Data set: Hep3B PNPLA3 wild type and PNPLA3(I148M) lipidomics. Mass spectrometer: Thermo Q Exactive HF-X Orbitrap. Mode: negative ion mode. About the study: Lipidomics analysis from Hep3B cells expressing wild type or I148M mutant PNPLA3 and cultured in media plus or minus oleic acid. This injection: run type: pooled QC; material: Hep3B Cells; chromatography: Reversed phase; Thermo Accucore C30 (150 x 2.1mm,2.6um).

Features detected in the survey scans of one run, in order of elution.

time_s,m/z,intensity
1105,706.6725,9.0e4
1105,1065.8100,7.1e4
1105,710.4715,6.5e4
1105,1014.7841,4.3e4
1105,774.6595,4.2e4
1107,887.7226,2.6e5
1107,738.5831,4.4e4
1108,1039.7948,2.4e5
1108,1471.9616,1.4e5
1108,1383.9326,9.3e4
1108,1013.7798,7.2e4
1108,842.6654,4.9e4
1109,537.5251,2.4e5
1109,942.7172,7.0e4
1110,713.6195,9.5e4
1110,889.7292,5.6e4
1110,818.7249,4.9e4
1110,748.6828,4.1e4
1110,582.5310,4.1e4
1111,820.7403,6.9e4
1112,214.4048,5.4e4
1113,1469.9452,1.1e5
1113,848.6752,7.4e4
1113,249.0292,4.4e4
1113,504.9366,4.1e4
1115,748.6455,2.8e5
1115,1409.9484,1.5e5
1115,1345.9166,9.1e4
1115,670.6281,5.0e4
1116,248.9481,5.9e4
1116,723.9808,4.4e4
1119,916.7020,1.2e5
1119,712.6379,1.1e5
1119,1393.9138,9.2e4
1119,890.6865,8.7e4
1119,1497.9744,5.9e4
1119,249.0324,5.6e4
1119,717.6114,4.2e4
1119,849.6787,4.0e4
1120,1435.9685,8.5e4
1120,739.6575,7.2e4
1121,676.6608,6.2e4
1122,1419.9303,2.7e5
1122,1487.9171,8.6e4
1122,773.6420,4.5e4
1123,735.5816,2.4e5
1123,698.4713,7.7e4
1123,1555.9053,5.3e4
1124,688.9573,4.0e4
1126,860.5915,1.4e5
1126,552.5443,8.3e4
1127,747.6159,1.9e5
1127,1011.8112,5.4e4
1128,1473.9767,2.7e5
1128,711.4795,1.4e5
1128,820.7405,5.7e4
1128,744.5978,5.2e4
1128,1495.9600,5.2e4
1128,629.4431,4.9e4
1128,637.5899,4.4e4
1129,1513.9329,1.4e5
1129,846.7559,6.9e4
1129,1581.9195,6.5e4
1130,859.5877,2.1e5
1130,834.7553,9.6e4
1130,736.5849,1.2e5
1130,473.2824,8.4e4
1130,839.6182,7.1e4
1130,856.6802,6.7e4
1130,861.5926,5.0e4
1130,249.0293,4.2e4
1130,595.5674,4.2e4
1131,551.5408,1.9e5
1131,1649.9074,3.9e4
1132,1385.9477,1.1e5
1133,724.4866,8.2e4
1133,248.9480,4.7e4
1134,1471.9615,2.5e5
1134,1539.9489,8.1e4
1134,1607.9356,5.3e4
1134,716.6163,4.3e4
1135,724.6841,4.5e4
1137,1411.9638,2.4e5
1137,742.6314,7.2e4
1137,812.5853,4.6e4
1137,659.4541,4.0e4
1138,1433.9466,4.4e4
1138,1499.9886,4.8e4
1138,748.6187,4.7e4
1141,1476.9981,2.5e5
1141,1498.9781,4.3e4
1143,1437.9806,2.1e5
1143,504.9365,6.6e4
1143,1459.9602,4.0e4
1144,521.9134,3.9e4
1145,1347.9313,4.7e4
1145,846.7560,1.2e5
1145,699.4783,6.0e4
1146,1421.9452,2.0e5
1146,820.7402,8.6e4
1147,1373.9473,2.1e5
1147,822.7555,1.3e5
1147,1557.9227,4.6e4
1148,715.6128,8.0e4
1148,916.7577,7.7e4
1149,248.9725,3.5e5
1149,699.9806,5.7e4
1150,1515.9478,1.4e5
1150,584.5329,9.7e4
1150,1583.9351,7.6e4
1150,1489.9332,7.0e4
1150,236.1051,6.6e4
1151,293.1758,2.9e5
1151,580.5756,7.7e4
1152,712.4867,1.3e5
1152,569.5143,6.9e4
1152,211.0971,6.4e4
1153,481.3321,1.1e5
1153,639.5927,1.1e5
1153,271.2279,5.4e4
1153,1651.9218,4.0e4
1153,566.5598,9.6e4
1153,623.5986,4.3e4
1154,555.4982,3.0e5
1154,541.4833,9.0e4
1155,1473.9765,3.5e5
1155,725.4952,1.0e5
1155,1541.9641,1.0e5
1155,300.9198,4.7e4
1156,1609.9497,6.7e4
1157,565.5563,2.2e5
1157,708.6884,9.2e4
1157,862.6842,7.2e4
1158,725.9961,1.1e5
1158,1294.1267,5.3e4
1158,726.4982,4.7e4
1158,1387.9624,4.5e4
1158,542.4858,4.2e4
1159,248.9722,3.3e5
1159,579.5720,1.6e5
1160,1413.9781,1.3e5
1162,1479.0125,1.6e5
1163,1461.9756,4.4e4
1164,248.8918,7.6e4
1164,582.8803,6.4e4
1164,288.1398,4.5e4
1165,1439.9949,1.9e5
1165,504.9361,1.2e5
1165,848.7713,6.0e4
1166,248.8884,1.1e5
1166,521.9128,8.1e4
1166,822.7566,7.8e4
1167,248.9405,4.7e4
1167,625.5771,4.3e4
1168,462.3225,4.6e4
1168,811.5815,4.3e4
1169,1592.3764,6.5e4
1169,861.5916,4.0e4
1169,1466.0110,3.9e4
1170,1375.9630,1.3e5
1171,737.5803,9.3e4
1171,1063.8643,4.9e4
1172,995.8762,1.9e5
1173,528.4697,1.6e5
1173,1491.9503,4.2e4
1174,297.1621,4.0e4
1175,1450.9803,2.0e5
1175,713.4944,7.8e4
1175,1518.9684,6.3e4
1175,1013.8260,4.9e4
1175,695.6544,4.7e4
1175,1294.1262,4.6e4
1175,583.5299,2.4e5
1175,248.8928,4.1e4
1175,1585.9507,4.0e4
1176,499.4353,3.1e5
1176,299.9189,2.9e5
1176,514.4542,4.5e4
1176,486.4227,4.2e4
1177,1543.9773,8.0e4
1177,1517.9623,6.5e4
1177,1611.9635,5.0e4
1178,1475.9915,2.2e5
1178,273.9803,4.5e4
1179,726.5027,7.3e4
1179,330.0359,3.9e4
1180,371.0449,4.1e4
1180,691.6972,3.9e4
1181,222.8778,1.5e5
1181,1481.0271,6.9e4
1181,1544.9816,6.7e4
1181,464.9547,6.2e4
1182,848.7713,2.5e5
1182,874.7866,5.8e4
1182,295.2276,5.7e4
1182,328.9034,5.0e4
1182,297.0588,4.3e4
1182,327.9206,4.1e4
1182,525.4705,4.0e4
1182,306.9189,1.8e5
1182,332.9218,1.7e5
1182,348.9539,1.4e5
1182,486.9965,6.9e4
1182,330.9933,6.2e4
1182,873.7174,5.1e4
1182,372.9012,5.0e4
1182,436.8768,4.8e4
1183,468.8962,1.0e5
1183,333.9379,7.2e4
1183,435.8937,5.7e4
1183,373.0497,5.6e4
1183,231.9852,5.3e4
1183,288.9363,5.1e4
1183,396.8909,4.5e4
1184,249.0314,2.4e5
1184,462.8797,4.8e4
1184,396.9674,4.7e4
1184,472.9169,4.3e4
1185,248.9275,6.1e4
1185,298.9571,5.6e4
1185,394.8919,5.3e4
1185,540.9051,4.1e4
1185,1482.0296,4.0e4
1186,446.9055,2.2e5
1186,402.9844,1.4e5
1186,248.9887,5.4e4
1186,392.9559,4.2e4
1187,238.9315,1.6e5
1187,334.9971,1.6e5
1187,514.8927,1.4e5
1187,582.8804,8.4e4
1187,1442.0093,8.2e4
1187,430.9287,6.4e4
1187,522.9141,5.9e4
1187,1415.9936,5.8e4
1187,302.8316,4.6e4
1187,514.4545,4.3e4
1187,426.4034,4.3e4
1187,520.8868,4.0e4
1188,248.8906,1.6e5
1188,374.9064,1.2e5
1188,442.8939,9.1e4
1188,368.8892,6.9e4
1188,401.9254,6.0e4
1188,1468.0225,5.1e4
1189,400.9090,1.5e5
1189,367.9605,7.1e4
1189,918.7172,4.0e4
1189,532.9423,3.9e4
1189,593.5877,1.9e5
1189,536.8838,1.3e5
1189,538.9592,8.8e4
1189,1294.1256,8.6e4
1189,510.8813,6.1e4
1189,714.6239,4.3e4
1189,650.8678,4.3e4
1189,606.9474,4.2e4
1189,572.9243,4.2e4
1189,581.1376,4.1e4
1190,274.9765,1.8e5
1190,588.8974,1.6e5
1190,656.8849,1.4e5
1190,556.8805,5.3e4
1190,578.8687,4.4e4
1190,504.8650,4.1e4
1191,352.9878,5.5e4
1191,364.8790,4.3e4
1192,793.6288,1.1e5
1192,469.9130,4.2e4
1192,645.1503,4.0e4
1193,611.5615,1.8e5
1193,814.6006,1.5e5
1193,859.5869,6.2e4
1193,763.6046,4.5e4
1194,622.6225,7.9e4
1194,798.6055,5.3e4
1195,719.5859,5.1e4
1195,288.1397,5.0e4
1196,311.2227,4.3e4
1196,773.6415,3.8e4
1197,204.9699,1.8e5
1197,407.1685,1.0e5
1197,304.9139,7.0e4
1197,727.5099,5.6e4
1197,329.2331,5.0e4
1197,313.2384,4.5e4
1197,453.9257,4.4e4
1197,356.1438,4.4e4
1197,542.4858,4.3e4
1197,1403.9942,3.4e5
1197,975.7653,1.7e5
1197,248.8921,1.4e5
1197,214.4003,1.1e5
1197,430.0688,1.1e5
1197,1479.0103,1.1e5
1197,248.9796,1.0e5
1197,207.0882,6.6e4
1197,272.0193,5.4e4
1197,300.9018,5.2e4
1197,1378.9818,4.5e4
1198,286.0267,2.1e5
1198,248.9747,1.7e5
1198,594.5912,9.5e4
1198,227.9814,7.7e4
1198,218.8775,6.9e4
1198,248.9272,6.4e4
1198,950.7534,5.3e4
1198,265.9505,4.9e4
1198,1545.9931,4.6e4
1198,1012.8742,4.4e4
1198,679.6609,4.0e4
1198,223.0283,4.0e4
1198,299.2590,3.9e4
1199,556.5013,1.2e5
1199,485.4196,1.0e5
1199,248.9844,7.7e4
1199,386.9395,6.3e4
1199,1433.0181,5.6e4
1199,443.0617,4.5e4
1200,221.1543,6.8e4
1200,457.3882,6.5e4
1200,695.6547,5.6e4
1200,1482.0344,5.2e4
1200,1377.9787,4.8e4
1200,511.4731,4.7e4
1200,240.9282,4.1e4
1200,396.8911,3.9e4
1201,1478.0077,1.6e5
1201,667.6234,7.3e4
1201,369.9646,6.1e4
1201,410.9514,4.1e4
1201,458.8674,3.9e4
1202,640.5949,6.0e4
1202,604.8717,6.0e4
1202,597.5455,5.0e4
1202,678.6852,4.5e4
1202,650.8681,4.4e4
1203,241.9960,5.8e4
1204,813.5975,2.3e5
1204,296.8925,5.8e4
1204,1483.0402,4.3e4
1205,797.6025,1.2e5
1205,578.8687,5.7e4
1205,794.6323,4.9e4
1206,656.8849,1.2e5
1206,510.8815,7.0e4
1206,757.6463,4.4e4
1206,610.5615,4.3e4
1206,724.8732,4.0e4
1206,504.9362,2.7e5
1206,249.0290,1.4e5
1206,470.9717,9.3e4
1206,436.9490,8.4e4
1206,229.9053,6.4e4
1206,488.8933,5.4e4
1206,668.6264,4.3e4
1207,513.4513,1.1e5
1207,308.9159,5.6e4
1207,285.0315,5.1e4
1207,462.8799,4.5e4
1207,664.6694,4.2e4
1207,625.5767,4.1e4
1208,202.9283,2.5e5
1208,607.6035,1.5e5
1208,227.0922,6.0e4
1208,559.4393,5.4e4
1208,942.8488,5.3e4
1208,328.9800,5.2e4
1208,691.6974,4.9e4
1209,248.9449,3.0e5
1209,248.8881,2.4e5
1209,951.7655,2.0e5
1209,250.1083,1.2e5
1209,221.8784,6.8e4
1209,357.0111,6.4e4
1209,248.7128,4.6e4
1209,387.1020,4.3e4
1210,249.0357,1.8e5
1210,247.8198,1.1e5
1210,266.9321,5.5e4
1210,394.8921,5.4e4
1210,371.9009,4.9e4
1210,303.9135,4.7e4
1211,210.9687,4.1e4
1211,979.7876,3.9e4
1212,362.9410,1.3e5
1212,925.7501,1.2e5
1213,257.0517,4.1e4
1214,225.0072,1.0e5
1214,242.1760,6.1e4
1215,849.7188,2.3e5
1215,891.7209,4.6e4
1215,299.0261,4.0e4
1215,226.9656,2.5e5
1215,404.9289,1.1e5
1215,215.0044,7.2e4
1215,217.0001,3.9e4
1216,1003.7971,9.7e4
1216,228.9633,4.6e4
1217,977.7813,1.5e5
